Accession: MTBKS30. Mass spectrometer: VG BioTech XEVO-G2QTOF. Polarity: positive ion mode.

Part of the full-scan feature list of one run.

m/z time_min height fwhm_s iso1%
223.067 0.99 1.5e2 9 -
305.032 1.01 4.0e2 6 -
393.987 1.01 2.9e2 9 -
230.993 1.01 1.8e2 7 -
530.057 1.01 1.8e2 7 -
169.032 1.02 2.3e2 5 -
161.046 1.05 3.8e2 11 -
172.062 1.05 2.1e2 6 -
531.065 1.05 1.4e2 5 -
101.023 1.07 3.1e2 12 -
349.987 1.07 1.3e2 9 -
177.955 1.08 3.2e2 8 -
293.007 1.08 2.6e2 10 -
285.900 1.08 2.4e2 2 -
285.917 1.08 2.4e2 6 -
324.969 1.08 1.5e2 8 -
117.018 1.08 1.4e2 5 -
89.024 1.08 4.0e2 6 -
305.027 1.08 3.1e2 6 -
207.051 1.11 2.4e2 8 -
241.926 1.11 2.3e2 7 -
89.022 1.12 4.6e2 12 -
159.943 1.12 3.0e2 5 -
333.965 1.12 2.9e2 5 -
231.966 1.13 4.1e2 5 -
333.960 1.13 3.6e2 6 -
229.976 1.13 3.3e2 5 -
161.063 1.13 1.8e2 5 -
334.968 1.13 2.8e2 7 -
139.035 1.13 2.2e2 4 -
152.056 1.13 1.3e2 4 -
393.980 1.14 4.2e2 4 -
285.912 1.14 2.3e2 6 -
174.049 1.14 2.2e2 2 -
261.033 1.14 2.3e2 3 -
335.982 1.15 2.9e2 3 -
206.955 1.15 1.7e2 2 -
344.092 1.15 1.7e2 11 -
143.955 1.15 1.5e2 3 -
130.966 1.16 4.6e2 9 -
127.040 1.16 3.3e2 2 -
161.042 1.16 3.1e2 3 -
177.959 1.16 2.2e2 3 -
162.077 1.16 2.0e2 6 -
144.980 1.16 1.4e2 4 -
210.924 1.19 3.2e2 5 -
176.093 1.19 1.9e2 5 -
188.092 1.19 1.8e2 5 -
142.089 1.19 1.2e2 3 -
110.009 1.19 1.2e2 3 -
131.031 1.19 1.6e2 3 -
349.962 1.19 1.4e2 4 -
216.967 1.19 1.2e2 3 -
113.963 1.20 2.7e2 10 -
174.076 1.20 3.7e2 3 -
259.964 1.20 2.4e2 6 -
174.049 1.20 1.8e2 2 -
245.952 1.20 1.5e2 3 -
72.080 1.21 2.7e2 5 -
133.050 1.21 1.3e2 3 -
305.029 1.21 1.2e2 5 -
124.039 1.21 3.1e2 2 -
142.119 1.21 3.1e2 3 -
119.090 1.21 1.4e2 5 -
396.041 1.21 1.3e2 3 -
223.065 1.21 1.2e2 3 -
128.951 1.22 4.6e2 7 -
379.960 1.22 1.8e2 14 -
160.092 1.22 1.6e2 3 -
217.951 1.22 1.4e2 6 -
176.095 1.22 1.3e2 3 -
143.953 1.22 1.3e2 5 -
124.037 1.23 3.2e2 4 -
146.118 1.23 3.0e2 2 -
146.090 1.23 2.6e2 4 -
256.082 1.23 2.6e2 4 -
143.038 1.23 2.0e2 7 -
405.007 1.24 2.0e2 10 -
382.018 1.24 1.7e2 8 -
379.974 1.24 1.4e2 3 -
116.068 1.25 1.2e2 3 -
187.941 1.25 1.2e2 2 -
451.991 1.25 2.6e2 6 -
426.008 1.25 1.5e2 4 -
392.974 1.26 1.4e2 3 -
171.030 1.27 2.2e2 6 -
303.987 1.27 1.2e2 10 -
161.047 1.28 2.1e2 5 -
391.964 1.28 1.8e2 15 -
439.993 1.28 1.4e2 6 -
160.096 1.29 3.4e2 6 -
176.091 1.29 2.7e2 10 -
299.934 1.29 2.7e2 10 -
409.016 1.29 2.0e2 4 -
70.067 1.29 1.4e2 6 -
452.989 1.30 2.2e2 4 -
166.085 1.30 2.1e2 5 -
187.942 1.30 1.6e2 5 -
203.057 1.34 2.3e2 5 -
420.966 1.34 1.7e2 3 -
205.948 1.34 1.3e2 11 -
174.044 1.34 1.2e2 5 -
409.025 1.35 4.2e2 5 -
133.031 1.35 3.2e2 5 -
104.053 1.35 2.0e2 5 -
112.010 1.35 1.7e2 10 -
172.977 1.36 2.8e2 4 -
344.130 1.36 2.0e2 5 -
440.037 1.36 1.3e2 7 -
407.027 1.37 3.1e2 9 -
343.917 1.37 2.4e2 8 -
142.086 1.37 1.4e2 11 -
186.110 1.37 1.4e2 5 -
85.030 1.37 1.4e2 9 -
172.095 1.38 3.9e2 3 -
287.982 1.38 2.2e2 19 -
182.079 1.38 2.0e2 6 -
305.968 1.38 1.4e2 14 -
427.017 1.38 1.2e2 15 -
187.940 1.40 1.7e2 3 -
162.078 1.40 1.4e2 16 -
381.082 1.41 3.3e2 3 -
155.976 1.41 1.4e2 10 -
114.052 1.42 2.3e2 9 -
190.110 1.42 1.7e2 11 -
229.151 1.42 1.6e2 10 -
262.995 1.42 1.4e2 7 -
335.069 1.42 1.4e2 12 -
391.987 1.43 2.8e2 11 -
435.982 1.43 2.6e2 7 -
242.984 1.43 2.5e2 16 -
347.978 1.43 2.1e2 9 -
212.008 1.43 2.0e2 12 -
174.055 1.43 1.9e2 14 -
68.995 1.43 1.6e2 15 -
174.050 1.47 3.0e2 15 -
439.978 1.47 2.5e2 4 -
148.064 1.47 2.3e2 8 -
246.953 1.47 1.9e2 8 -
336.945 1.47 1.7e2 9 -
682.906 1.47 1.4e2 9 -
287.979 1.48 2.7e2 10 -
188.094 1.48 1.7e2 5 -
137.060 1.48 1.3e2 8 -
219.965 1.48 1.2e2 19 -
193.034 1.50 4.8e2 5 -
407.032 1.50 3.7e2 7 -
144.100 1.50 3.5e2 10 -
142.083 1.50 1.7e2 10 -
291.949 1.51 4.8e2 10 -
148.057 1.51 2.5e2 8 -
682.919 1.51 1.6e2 4 -
130.051 1.53 4.8e2 7 -
211.061 1.53 1.5e2 3 -
134.046 1.53 1.2e2 8 -
187.987 1.54 2.0e2 6 -
336.938 1.54 1.5e2 7 -
127.040 1.55 1.6e2 6 -
187.983 1.55 1.6e2 7 -
68.998 1.55 1.5e2 6 -
190.068 1.56 2.0e2 7 -
245.951 1.56 1.6e2 5 -
289.981 1.56 1.4e2 8 -
264.965 1.56 1.3e2 4 -
277.032 1.59 2.7e2 5 -
245.943 1.59 1.8e2 10 -
120.065 1.59 1.3e2 17 -
172.058 1.61 1.9e2 6 -
200.163 1.61 1.6e2 6 -
123.056 1.61 1.4e2 6 -
172.094 1.61 1.6e2 2 -
289.985 1.61 1.4e2 8 -
145.052 1.62 1.9e2 2 -
344.087 1.62 1.7e2 9 -
144.064 1.62 1.2e2 4 -
136.079 1.62 1.2e2 4 -
248.030 1.62 1.2e2 2 -
190.072 1.62 3.9e2 3 -
242.977 1.62 2.1e2 10 -
174.077 1.62 2.0e2 11 -
121.067 1.62 1.6e2 5 -
160.108 1.63 4.0e2 5 -
263.004 1.63 1.9e2 2 -
223.058 1.63 1.5e2 3 -
159.962 1.63 1.4e2 4 -
148.060 1.63 2.5e2 5 -
113.960 1.63 1.6e2 3 -
335.975 1.63 1.5e2 7 -
381.077 1.63 1.3e2 1 -
299.935 1.63 1.2e2 3 -
188.091 1.64 3.0e2 7 -
143.957 1.64 1.9e2 9 -
186.952 1.64 1.7e2 3 -
174.073 1.64 1.6e2 9 -
162.074 1.64 1.3e2 2 -
182.982 1.65 1.8e2 2 -
409.015 1.65 1.4e2 2 -
335.949 1.65 2.3e2 1 -
130.022 1.65 1.7e2 3 -
438.974 1.66 1.7e2 2 -
